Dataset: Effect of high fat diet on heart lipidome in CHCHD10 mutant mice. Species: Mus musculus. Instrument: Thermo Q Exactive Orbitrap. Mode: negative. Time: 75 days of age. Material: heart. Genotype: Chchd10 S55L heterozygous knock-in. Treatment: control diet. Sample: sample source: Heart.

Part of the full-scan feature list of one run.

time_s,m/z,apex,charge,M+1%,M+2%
993,843.549,1.3e6,1,56,-
994,894.547,2.5e6,1,55,15
994,671.465,1.6e6,1,46,11
994,848.543,1.1e6,-,-,-
995,826.561,1.8e8,1,51,15
995,816.532,1.7e6,1,52,50
995,766.538,1.6e6,1,44,-
999,953.536,2.4e6,1,61,22
1000,885.550,3.5e8,1,53,16
1000,773.581,4.1e6,1,45,14
1000,221.390,9.9e5,-,-,-
1001,697.480,8.3e5,1,57,-
1003,852.576,3.6e7,1,52,16
1003,1544.069,1.4e6,1,109,-
1005,762.508,1.7e8,1,49,13
1005,911.565,4.5e6,1,52,17
1005,1526.021,3.2e6,1,84,42
1005,830.496,2.1e6,1,52,16
1005,1570.083,1.4e6,1,99,-
1009,1552.037,3.0e6,1,107,41
1011,788.524,1.5e8,1,50,14
1011,856.511,2.1e6,1,59,-
1011,1578.051,1.8e6,1,120,57
1011,746.513,1.5e6,-,-,-
1011,758.513,6.4e5,-,-,-
1012,1520.069,2.1e6,1,94,43
1013,760.514,1.1e6,1,44,-
1015,834.565,2.9e7,1,52,14
1015,1546.084,5.6e6,1,93,51
1015,870.548,2.6e6,-,-,-
1016,742.538,2.8e6,1,48,15
1017,802.560,2.9e8,1,48,13
1017,1560.121,7.3e6,1,101,50
1017,792.532,2.8e6,1,45,36
1017,1592.125,1.1e6,1,98,60
1017,200.642,8.0e5,-,-,-
1018,819.551,1.8e6,-,-,-
1018,871.551,1.6e6,1,27,-
1018,1568.089,8.2e5,1,94,-
1018,1573.104,7.2e5,-,-,-
1018,720.497,6.2e5,-,-,-
1019,721.503,1.2e6,-,-,-
1020,1505.078,2.0e6,1,83,44
1021,747.518,8.8e7,1,44,12
1021,861.549,5.0e7,1,50,16
1021,810.529,2.6e7,1,50,14
1021,1586.136,4.0e6,1,107,47
1023,828.576,1.5e8,1,51,14
1023,860.581,2.7e6,-,-,-
1023,818.543,1.4e6,-,-,-
1023,1531.094,1.3e6,1,98,57
1023,820.552,9.3e5,1,38,-
1023,1496.043,6.2e5,1,85,56
1025,864.577,2.4e6,1,55,17
1025,768.553,1.4e6,1,55,-
1025,828.494,9.3e5,1,49,-
1026,832.589,7.9e5,-,-,-
1027,836.543,5.1e6,1,54,19
1027,814.539,1.7e6,1,54,15
1028,896.564,2.5e6,1,48,17
1028,845.566,1.2e6,1,50,14
1028,824.545,1.1e6,1,52,-
1028,873.550,9.0e5,1,49,17
1028,815.505,6.3e5,1,45,-
1032,797.534,1.7e6,1,56,16
1033,749.581,3.7e6,1,50,14
1034,688.493,1.9e6,1,39,9
1034,722.514,7.2e5,1,48,-
1034,1496.069,7.0e5,1,80,40
1035,1522.084,9.3e5,1,96,44
1036,738.508,1.0e8,1,46,12
1036,836.581,1.6e7,1,52,16
1036,878.592,4.4e6,-,-,-
1036,806.496,2.4e6,1,46,16
1036,1478.022,1.5e6,1,87,54
1036,819.542,7.6e5,-,-,-
1038,786.529,1.9e7,1,46,-
1039,1504.038,1.6e6,1,100,51
1040,862.597,3.6e6,1,56,13
1041,852.576,3.1e7,1,54,-
1041,1572.100,1.1e6,1,101,50
1042,764.524,1.1e8,1,49,13
1042,1530.052,1.6e6,1,81,42
1043,911.565,6.6e6,1,57,18
1043,832.511,2.2e6,1,50,-
1043,1548.099,1.3e6,1,95,43
1043,776.520,7.8e5,1,41,-
1043,744.563,6.2e5,-,-,-
1044,797.604,1.4e7,1,46,12
1044,879.595,2.4e6,1,33,9
1044,848.545,1.6e6,-,-,-
1047,791.539,2.2e6,1,37,-
1047,796.598,8.9e5,-,-,-
1048,887.565,1.0e8,1,52,15
1048,810.565,2.0e7,1,49,13
1048,854.589,1.1e7,1,47,14
1048,761.582,1.9e6,1,55,16
1048,1223.763,1.7e6,1,65,27
1048,955.553,1.5e6,1,41,18
1048,849.547,1.1e6,-,-,-
1054,1207.768,7.4e6,1,69,30
1054,840.576,5.7e6,1,53,15
1055,899.566,2.7e6,1,51,15
1055,782.496,1.6e6,1,49,-
1056,714.508,7.9e7,1,44,11
1056,1430.023,9.6e5,1,90,39
1056,866.593,7.7e5,1,48,-
1058,1462.028,3.6e6,1,96,48
1059,814.501,3.1e6,1,60,15
1059,809.510,9.9e5,-,-,-
1061,746.513,2.6e8,1,50,13
1061,1494.032,7.6e6,1,104,47
1062,836.545,2.7e7,1,51,15
1062,776.522,8.9e6,1,51,14
1062,1488.043,3.8e6,1,102,50
1062,580.495,1.1e6,1,37,-
1063,740.524,6.7e7,1,45,12
1063,808.511,9.3e5,-,-,-
1064,1233.783,1.2e6,1,73,42
1065,812.545,9.2e6,1,47,14
1065,1520.048,5.2e6,1,95,53
1066,772.529,1.6e8,1,50,14
1066,1546.062,2.5e6,1,108,62
1066,1514.057,2.0e6,1,77,47
1067,812.582,5.9e6,1,54,14
1067,840.516,2.4e6,1,55,15
1070,786.565,4.8e6,1,46,-
1070,843.594,7.0e5,1,30,-
1071,816.577,1.1e7,1,49,-
1071,838.597,6.0e6,1,50,13
1071,761.534,1.9e6,1,36,13
1073,913.581,1.0e7,1,54,18
1073,1580.104,6.7e5,1,109,-
1074,854.592,1.2e7,1,52,17
1074,904.607,1.7e6,1,62,17
1074,842.591,1.1e6,-,-,-
1075,878.592,2.9e8,1,54,17
1075,799.549,8.1e5,1,55,21
1075,219.651,7.7e5,-,-,-
1077,946.579,3.8e6,1,50,19
1077,868.564,2.7e6,1,58,38
1077,818.574,2.5e6,1,57,22
1077,895.581,2.1e6,1,57,25
1077,1598.115,1.0e6,1,101,-
1078,887.565,5.4e7,1,51,15
1078,764.524,3.7e7,1,51,-
1078,1582.117,9.5e5,1,91,56
1080,673.481,3.7e6,1,42,10
1081,775.548,4.2e6,1,29,9
1081,1543.144,6.7e5,1,87,56
1082,723.494,1.4e6,1,62,16
1083,790.539,3.3e7,1,49,14
1083,709.552,2.0e7,1,41,9
1083,708.546,1.4e6,-,-,-
1083,858.527,7.7e5,1,49,-
1087,766.536,7.0e6,1,47,14
1087,836.582,5.0e6,1,49,-
1087,788.581,2.2e6,1,45,-
1087,699.497,1.6e6,1,46,-
1087,814.596,1.0e6,1,56,-
1087,1556.105,8.5e5,1,103,59
1088,790.501,1.7e6,1,40,11
1089,722.513,8.2e7,1,45,11
1089,752.523,7.0e6,1,47,12
1089,1446.033,9.5e5,1,100,48
1090,838.560,1.5e7,1,49,15
1090,846.548,1.9e6,1,44,14
1090,1456.075,1.7e6,1,97,49
1090,1472.048,8.0e5,1,93,59
1090,816.519,6.5e5,1,66,-
1092,778.561,9.9e7,1,46,13
1092,760.529,1.8e6,1,47,-
1093,1512.120,1.4e6,1,101,36
1093,862.560,1.4e6,-,-,-
1093,768.531,1.2e6,1,50,35
1094,748.529,5.6e7,1,50,13
1094,1482.090,2.9e6,1,90,36
1094,795.550,1.5e6,-,-,-
1094,718.538,1.1e6,1,51,-
1094,842.594,1.0e6,1,55,23
1095,863.565,1.9e7,1,48,16
1095,592.529,4.8e6,1,35,7
1095,1538.136,3.6e6,1,95,52
1095,1508.106,2.2e6,1,83,49
1095,1221.784,1.0e6,1,83,29
1095,1253.053,8.1e5,1,70,36
1096,565.510,3.0e6,1,32,33
1096,872.562,2.8e6,1,53,19
1096,821.566,1.7e6,1,54,24
1096,643.526,1.6e6,1,36,-
1096,1279.068,1.1e6,1,71,51
1097,804.576,2.6e8,1,48,13
1097,775.598,3.0e7,1,48,12
1097,1564.152,6.3e6,1,94,51
1097,744.554,2.7e6,1,46,22
1097,715.572,8.7e5,1,51,-
1097,201.147,6.9e5,-,-,-
1098,575.538,5.2e7,1,36,8
1098,1535.181,1.4e6,1,96,49
1098,1588.149,9.6e5,1,84,-
1098,796.548,9.4e5,1,51,-
1098,1558.122,6.2e5,1,107,58
1100,574.532,3.3e6,-,-,-
1100,529.532,1.6e6,1,39,-
1100,1585.193,9.8e5,1,120,58
1101,1590.165,1.6e6,1,85,45
1101,553.495,9.7e5,1,36,-
1101,864.611,6.4e5,1,50,-
1102,854.592,3.4e8,1,53,15
1102,922.579,3.0e6,1,54,-
1102,794.574,2.3e6,1,54,-
1102,213.651,8.3e5,-,-,-
1103,844.563,2.9e6,1,64,39
1103,871.581,1.9e6,1,32,-
1104,838.598,1.7e6,1,49,-
1105,880.607,2.0e7,1,51,16
1105,728.524,3.1e6,1,41,14
1105,1321.079,1.6e6,1,86,38
1109,801.612,8.5e6,1,52,16
1109,816.555,4.7e6,1,56,19
1109,889.581,3.5e6,1,60,-
1109,1550.115,3.1e6,1,83,47
1109,767.544,2.6e6,1,31,-
1110,790.540,6.1e8,1,51,14
1110,698.513,1.0e7,1,45,12
1110,750.544,5.0e6,1,42,15
1110,760.529,4.5e6,1,48,22
1110,1490.058,1.1e6,1,86,38
1110,1547.153,9.9e5,1,98,54
1110,791.127,7.3e5,1,51,-
1110,814.559,6.4e5,-,-,-
1111,1582.084,2.1e7,1,100,53
1111,858.526,4.8e6,1,54,17
1112,790.480,3.3e6,1,49,17
1112,853.536,7.8e5,-,-,-
1112,1516.074,7.4e5,1,53,-
1113,788.546,1.5e7,1,50,-
1113,795.555,6.4e5,-,-,-
1114,724.529,7.1e6,1,47,14
1116,1576.132,1.4e7,1,98,49
1117,776.555,3.0e6,1,37,-
1118,862.595,1.4e6,1,59,-
1118,831.530,1.1e6,-,-,-
1119,770.570,4.9e6,1,49,12
1119,736.532,6.2e5,1,51,-
1120,830.592,5.2e8,1,50,14
1120,820.564,4.4e6,1,53,41
1120,207.650,1.3e6,-,-,-
1120,207.901,6.2e5,-,-,-
1121,898.580,4.6e6,1,60,21
1124,847.581,2.7e6,1,50,-
1124,1534.121,2.0e6,1,94,49
1124,892.609,1.7e6,1,55,20
1124,800.559,6.2e5,-,-,-
1125,700.528,6.7e5,1,36,-
1126,748.529,3.9e7,1,49,14
1126,778.537,1.7e6,1,48,-
1127,1261.815,2.2e6,1,57,34
1127,690.508,2.1e6,1,43,14
1127,1502.117,1.3e6,1,81,40
1127,726.545,1.0e6,1,45,-
1127,816.518,7.2e5,1,49,-
1128,774.544,1.1e7,1,63,-
1128,868.606,6.9e5,1,65,-
1130,716.524,3.9e7,1,42,11
1130,906.623,4.0e6,1,63,21
1130,1552.132,3.8e6,1,88,42
1130,1251.795,1.2e6,1,80,30
1130,1516.074,7.5e5,1,81,53
1133,1484.069,2.6e6,1,95,45
1133,840.612,1.6e6,1,59,19
1133,1558.082,1.3e6,1,85,-
1134,1235.799,4.2e6,1,70,30
1134,864.612,1.2e6,1,53,-
1134,1556.064,6.2e5,1,85,-
1135,766.540,4.9e8,1,49,13
1135,1534.085,2.1e7,1,97,50
1135,829.535,1.1e6,1,26,-
1135,1512.090,8.5e5,1,32,-
1135,850.501,6.1e5,1,54,-
1136,880.607,4.2e7,1,54,17
1136,834.527,5.3e6,1,52,16
1136,1560.096,2.0e6,1,87,43
1136,736.530,1.3e6,1,50,-
1137,792.554,2.2e7,1,50,14
1137,777.610,9.3e5,1,50,-
1139,1578.147,4.2e6,1,102,57
1139,915.598,1.8e6,1,49,19
1141,856.607,7.9e7,1,52,15
1141,762.569,2.1e6,1,54,13
1141,846.578,7.8e5,-,-,-
1142,924.595,1.3e6,1,56,18
1142,873.599,8.4e5,1,43,-
1143,818.592,7.9e6,1,52,15
1143,788.581,6.0e6,1,39,-
1143,838.597,1.4e6,1,58,-
1144,789.613,4.6e6,1,48,15
1145,868.607,3.7e6,1,53,16
1147,1510.084,2.2e6,1,88,53
1147,1555.151,1.4e6,1,45,-
1148,770.561,9.5e5,-,-,-
1148,1528.124,8.0e5,1,98,67
1149,742.540,3.0e8,1,46,12
1149,1486.085,1.0e7,1,92,46
1149,810.527,4.9e6,1,51,12
1150,800.560,3.0e6,1,50,21
1150,599.501,2.4e6,1,41,11
1151,582.510,8.4e6,1,40,7
1152,1518.090,7.8e6,1,93,49
1152,1494.089,1.3e6,1,94,44
1153,774.544,1.7e8,1,51,15
1153,750.544,3.0e7,1,48,-
1153,804.551,5.0e6,1,46,14
1153,764.582,3.9e6,1,48,9
1153,1550.095,3.2e6,1,84,53
1153,815.629,3.1e6,1,52,12
1153,1526.095,1.2e6,1,98,-
1153,1542.084,8.2e5,1,80,-
1153,840.576,7.1e5,1,43,-
1155,790.597,6.9e6,1,51,13
1155,842.532,2.9e6,1,55,17
1157,724.529,8.1e5,1,39,-
1158,780.554,1.8e6,1,51,14
1158,840.613,1.6e6,1,43,12
1160,844.608,9.2e6,1,52,13
1160,608.526,3.3e6,1,42,10
1160,625.516,1.7e6,1,41,10
1160,950.609,6.7e5,1,61,20
1161,882.623,2.5e7,1,54,17
1161,818.569,2.8e6,1,54,14
1161,906.624,2.3e6,1,61,-
1161,1536.099,8.8e5,1,100,-
1161,1568.103,8.6e5,1,112,-
1163,856.607,1.5e7,1,55,-
1165,792.555,1.7e8,1,50,14
1165,1586.115,3.2e6,1,106,52
1165,855.551,6.3e5,-,-,-
1165,762.544,6.3e5,1,51,-
1166,860.543,4.4e6,1,49,16
1166,1570.116,8.3e5,1,71,47
1167,778.570,3.1e6,1,41,-
1167,753.561,2.9e6,1,24,5
1167,1249.815,2.2e6,1,73,34
1167,1562.115,1.4e6,1,96,46
1167,804.579,9.1e5,-,-,-
1168,768.555,3.8e7,1,48,12
1168,836.543,1.3e6,1,49,20
1170,891.597,9.1e5,1,62,23
1171,730.540,2.3e6,1,51,11
1172,674.513,2.3e6,1,42,11
1172,1544.105,7.3e5,1,94,67
1173,1185.735,6.1e6,1,68,27
1173,780.555,5.7e6,1,50,15
1174,818.532,1.6e6,1,49,13
1174,1502.096,7.0e5,1,92,60
1174,874.578,6.6e5,1,47,-
1175,750.545,7.0e7,1,48,14
1175,700.529,1.7e7,1,44,-
1176,806.592,2.7e7,1,50,14
1176,777.564,7.1e6,-,-,-
1178,1538.152,2.6e6,1,99,48
1178,1564.167,7.7e5,1,81,45
1179,1594.198,1.0e6,1,102,59
1179,832.674,1.0e6,1,51,-
1180,772.585,2.4e6,1,55,16
1180,208.154,7.2e5,-,-,-
1181,832.608,3.0e8,1,50,15
1181,900.595,4.9e6,1,50,16
1181,822.580,3.1e6,1,58,40
1182,849.597,2.6e6,1,54,15
1182,1591.237,1.9e6,1,109,61
1182,908.637,6.5e5,1,60,-
1183,803.629,4.6e7,1,48,14
1183,743.604,7.7e5,1,60,17
1185,702.545,2.3e6,1,41,13
1185,871.616,9.6e5,-,-,-
1186,855.659,1.1e7,1,56,16
1187,842.590,1.0e6,1,47,-
1188,794.571,3.6e7,1,49,14
1188,756.555,3.2e6,1,48,14
1188,1582.178,9.1e5,1,91,50
1188,820.619,6.3e5,1,53,-
1189,858.623,1.8e7,-,-,-
1189,818.571,5.5e6,1,54,16
1189,753.564,1.8e6,1,27,-
1189,788.561,1.1e6,1,52,-
1189,862.558,8.8e5,1,57,21
1189,1211.750,7.6e5,1,65,30
1189,816.577,6.4e5,1,55,-
1190,726.545,1.8e7,1,46,12
1190,768.555,1.1e7,1,47,-
1190,779.579,1.9e6,1,25,6
1190,764.559,7.2e5,1,48,16
1191,829.645,1.9e7,1,49,14
1191,794.536,6.4e5,-,-,-
1193,649.514,2.7e6,1,41,7
1194,581.527,5.4e7,1,39,8
1194,897.633,8.3e5,1,49,17
1195,598.517,1.7e7,1,38,8
1195,859.627,9.9e6,1,31,6
